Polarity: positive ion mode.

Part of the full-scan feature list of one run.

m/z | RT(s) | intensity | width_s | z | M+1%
592.565 | 903 | 1.2e2 | 6 | - | -
502.424 | 903 | 1.1e2 | 2 | - | -
658.500 | 903 | 9.6e1 | 6 | 1 | 35
581.566 | 903 | 6.6e1 | 20 | - | -
644.589 | 903 | 6.2e1 | 16 | - | -
674.630 | 903 | 4.8e1 | 9 | - | -
654.599 | 903 | 4.1e1 | 4 | - | -
649.622 | 903 | 3.6e1 | 12 | - | -
566.540 | 903 | 1.5e2 | 2 | - | -
596.595 | 903 | 7.5e1 | 10 | - | -
539.527 | 903 | 6.8e1 | 9 | - | -
142.992 | 903 | 5.3e1 | 16 | - | -
425.371 | 903 | 5.2e1 | 5 | - | -
676.641 | 903 | 5.0e1 | 10 | - | -
672.512 | 903 | 4.5e1 | 4 | - | -
569.559 | 903 | 3.7e1 | 4 | - | -
440.344 | 904 | 9.6e1 | 12 | - | -
477.418 | 904 | 7.2e1 | 14 | - | -
428.412 | 904 | 6.4e1 | 9 | - | -
489.407 | 904 | 5.4e1 | 3 | - | -
686.527 | 904 | 5.3e1 | 6 | - | -
165.990 | 904 | 5.2e1 | 14 | - | -
411.352 | 904 | 5.0e1 | 5 | - | -
462.399 | 904 | 1.0e2 | 45 | - | -
624.619 | 904 | 6.8e1 | 19 | - | -
631.593 | 904 | 4.0e1 | 6 | - | -
656.597 | 904 | 3.9e1 | 5 | - | -
427.384 | 904 | 3.6e1 | 6 | - | -
527.532 | 904 | 3.6e1 | 4 | - | -
499.399 | 904 | 3.6e1 | 4 | - | -
523.495 | 905 | 9.5e1 | 2 | - | -
144.983 | 905 | 7.6e1 | 5 | - | -
610.612 | 905 | 6.5e1 | 16 | - | -
245.883 | 905 | 5.8e1 | 10 | - | -
589.543 | 905 | 5.1e1 | 4 | - | -
441.419 | 905 | 4.8e1 | 5 | - | -
673.634 | 905 | 3.2e1 | 7 | - | -
509.471 | 905 | 1.2e2 | 6 | - | -
622.614 | 905 | 8.7e1 | 7 | - | -
422.371 | 905 | 7.5e1 | 9 | - | -
529.422 | 905 | 7.4e1 | 3 | - | -
557.464 | 905 | 7.0e1 | 4 | - | -
448.386 | 905 | 6.9e1 | 10 | - | -
559.487 | 905 | 6.6e1 | 9 | - | -
446.358 | 905 | 5.2e1 | 10 | - | -
453.775 | 905 | 4.0e1 | 4 | - | -
450.398 | 906 | 1.0e2 | 50 | - | -
453.406 | 906 | 9.1e1 | 10 | - | -
426.399 | 906 | 7.1e1 | 25 | - | -
441.346 | 906 | 4.5e1 | 5 | - | -
444.453 | 906 | 3.7e1 | 4 | - | -
547.485 | 906 | 7.8e1 | 8 | - | -
623.606 | 906 | 6.1e1 | 5 | - | -
449.372 | 906 | 4.6e1 | 5 | - | -
637.621 | 906 | 4.3e1 | 6 | - | -
690.655 | 906 | 4.1e1 | 4 | - | -
630.465 | 906 | 3.1e1 | 4 | - | -
614.482 | 907 | 1.3e2 | 4 | - | -
456.447 | 907 | 1.2e2 | 20 | - | -
540.529 | 907 | 8.9e1 | 2 | - | -
702.512 | 907 | 7.5e1 | 6 | - | -
421.348 | 907 | 6.4e1 | 8 | - | -
617.560 | 907 | 5.5e1 | 6 | - | -
619.589 | 907 | 5.5e1 | 8 | - | -
804.576 | 907 | 4.4e1 | 8 | - | -
541.447 | 907 | 3.8e1 | 4 | - | -
645.607 | 907 | 3.7e1 | 7 | - | -
283.275 | 907 | 3.2e1 | 7 | - | -
472.481 | 907 | 3.2e1 | 5 | - | -
716.529 | 907 | 5.0e1 | 5 | - | -
313.906 | 907 | 4.4e1 | 7 | - | -
409.346 | 907 | 4.3e1 | 4 | - | -
486.494 | 907 | 4.1e1 | 6 | - | -
419.329 | 907 | 4.0e1 | 9 | - | -
349.278 | 907 | 3.9e1 | 7 | - | -
682.621 | 907 | 3.3e1 | 7 | - | -
424.369 | 908 | 1.1e2 | 18 | - | -
502.435 | 908 | 9.8e1 | 4 | - | -
584.485 | 908 | 9.4e1 | 6 | - | -
660.617 | 908 | 7.3e1 | 3 | - | -
746.555 | 908 | 6.4e1 | 5 | - | -
500.416 | 908 | 6.0e1 | 8 | - | -
366.317 | 908 | 6.0e1 | 5 | - | -
603.550 | 908 | 5.9e1 | 16 | - | -
617.566 | 908 | 5.6e1 | 5 | - | -
156.992 | 908 | 4.4e1 | 12 | - | -
619.420 | 908 | 3.5e1 | 8 | - | -
137.967 | 908 | 3.5e1 | 31 | - | -
509.481 | 908 | 1.3e2 | 6 | - | -
519.460 | 908 | 1.1e2 | 11 | - | -
282.278 | 908 | 9.2e1 | 5 | - | -
616.567 | 908 | 8.6e1 | 8 | - | -
491.430 | 908 | 7.5e1 | 4 | - | -
575.521 | 908 | 7.2e1 | 10 | - | -
513.398 | 908 | 5.2e1 | 7 | - | -
499.489 | 908 | 5.2e1 | 12 | - | -
114.017 | 908 | 4.2e1 | 36 | - | -
443.435 | 908 | 4.0e1 | 13 | - | -
149.024 | 908 | 3.9e1 | 12 | - | -
451.394 | 909 | 6.6e1 | 19 | - | -
633.596 | 909 | 5.5e1 | 8 | - | -
156.994 | 909 | 4.5e1 | 19 | - | -
730.554 | 909 | 3.7e1 | 4 | - | -
410.354 | 909 | 1.1e2 | 11 | - | -
141.961 | 909 | 9.2e1 | 12 | - | -
554.440 | 909 | 8.7e1 | 10 | - | -
474.394 | 909 | 8.0e1 | 15 | - | -
630.584 | 909 | 8.0e1 | 14 | - | -
428.415 | 909 | 6.3e1 | 14 | - | -
568.471 | 909 | 5.9e1 | 6 | - | -
443.328 | 909 | 5.4e1 | 14 | - | -
286.907 | 909 | 5.3e1 | 16 | - | -
412.383 | 909 | 5.1e1 | 24 | - | -
659.508 | 909 | 4.8e1 | 5 | - | -
461.371 | 909 | 4.7e1 | 5 | - | -
678.659 | 909 | 4.6e1 | 4 | - | -
420.346 | 909 | 3.9e1 | 3 | - | -
270.281 | 909 | 3.4e1 | 11 | - | -
185.988 | 909 | 3.2e1 | 5 | - | -
354.925 | 909 | 3.1e1 | 6 | - | -
481.446 | 910 | 1.2e2 | 29 | - | -
654.573 | 910 | 4.3e1 | 7 | - | -
407.329 | 910 | 3.7e1 | 7 | - | -
675.628 | 910 | 3.4e1 | 7 | - | -
187.990 | 910 | 3.2e1 | 4 | - | -
514.429 | 910 | 7.5e1 | 13 | - | -
435.360 | 910 | 6.4e1 | 10 | - | -
640.563 | 910 | 5.8e1 | 5 | - | -
457.445 | 910 | 5.1e1 | 8 | - | -
541.538 | 910 | 4.4e1 | 8 | - | -
473.356 | 910 | 4.4e1 | 4 | - | -
502.430 | 911 | 1.1e2 | 10 | - | -
115.967 | 911 | 8.4e1 | 44 | - | -
245.880 | 911 | 7.3e1 | 8 | - | -
486.485 | 911 | 5.6e1 | 4 | - | -
716.541 | 911 | 5.2e1 | 3 | - | -
686.637 | 911 | 4.5e1 | 7 | - | -
224.993 | 911 | 4.3e1 | 13 | - | -
569.567 | 911 | 4.2e1 | 9 | - | -
535.242 | 911 | 4.0e1 | 4 | - | -
528.532 | 911 | 3.5e1 | 3 | - | -
511.494 | 911 | 1.0e2 | 11 | - | -
632.598 | 911 | 1.0e2 | 6 | - | -
469.448 | 911 | 9.9e1 | 8 | - | -
529.429 | 911 | 9.3e1 | 16 | - | -
491.422 | 911 | 8.9e1 | 3 | - | -
587.504 | 911 | 7.5e1 | 8 | - | -
401.281 | 911 | 7.3e1 | 7 | - | -
660.626 | 911 | 7.1e1 | 5 | - | -
605.560 | 911 | 6.4e1 | 4 | - | -
485.376 | 911 | 5.8e1 | 18 | - | -
391.287 | 911 | 5.2e1 | 3 | - | -
569.580 | 911 | 5.1e1 | 4 | - | -
475.389 | 911 | 5.0e1 | 4 | - | -
397.265 | 911 | 4.8e1 | 5 | - | -
338.336 | 911 | 4.4e1 | 12 | - | -
637.631 | 911 | 4.1e1 | 7 | - | -
686.517 | 911 | 3.8e1 | 5 | - | -
432.352 | 911 | 3.7e1 | 11 | - | -
659.610 | 911 | 3.3e1 | 5 | - | -
477.411 | 912 | 7.7e1 | 16 | - | -
454.359 | 912 | 7.3e1 | 6 | - | -
448.382 | 912 | 7.2e1 | 8 | - | -
676.656 | 912 | 5.5e1 | 5 | - | -
597.483 | 912 | 4.8e1 | 3 | - | -
597.605 | 912 | 3.7e1 | 4 | - | -
368.310 | 912 | 3.4e1 | 6 | - | -
582.571 | 912 | 1.1e2 | 7 | - | -
442.429 | 912 | 9.2e1 | 33 | - | -
702.519 | 912 | 8.9e1 | 9 | - | -
643.568 | 912 | 5.1e1 | 5 | - | -
513.410 | 912 | 4.7e1 | 4 | - | -
138.981 | 912 | 4.6e1 | 6 | - | -
646.595 | 913 | 1.0e2 | 3 | - | -
380.324 | 913 | 6.6e1 | 14 | - | -
625.628 | 913 | 5.6e1 | 7 | - | -
672.510 | 913 | 5.5e1 | 6 | - | -
437.376 | 913 | 5.4e1 | 7 | - | -
427.388 | 913 | 4.8e1 | 5 | - | -
453.775 | 913 | 4.7e1 | 4 | - | -
638.535 | 913 | 3.8e1 | 5 | - | -
140.997 | 913 | 1.5e2 | 24 | - | -
606.582 | 913 | 1.4e2 | 15 | - | -
100.013 | 913 | 9.4e1 | 43 | - | -
567.559 | 913 | 7.3e1 | 5 | - | -
513.514 | 913 | 6.2e1 | 5 | - | -
394.338 | 913 | 5.6e1 | 18 | - | -
640.550 | 913 | 4.7e1 | 4 | - | -
117.961 | 913 | 3.4e1 | 6 | - | -
658.495 | 914 | 1.1e2 | 36 | - | -
545.472 | 914 | 9.2e1 | 19 | - | -
517.443 | 914 | 8.9e1 | 29 | - | -
491.428 | 914 | 8.6e1 | 3 | - | -
539.521 | 914 | 8.6e1 | 8 | - | -
142.993 | 914 | 8.0e1 | 12 | - | -
660.614 | 914 | 7.6e1 | 5 | - | -
451.389 | 914 | 7.2e1 | 5 | - | -
111.280 | 914 | 6.8e1 | 24 | - | -
635.616 | 914 | 5.8e1 | 6 | - | -
472.474 | 914 | 5.5e1 | 4 | - | -
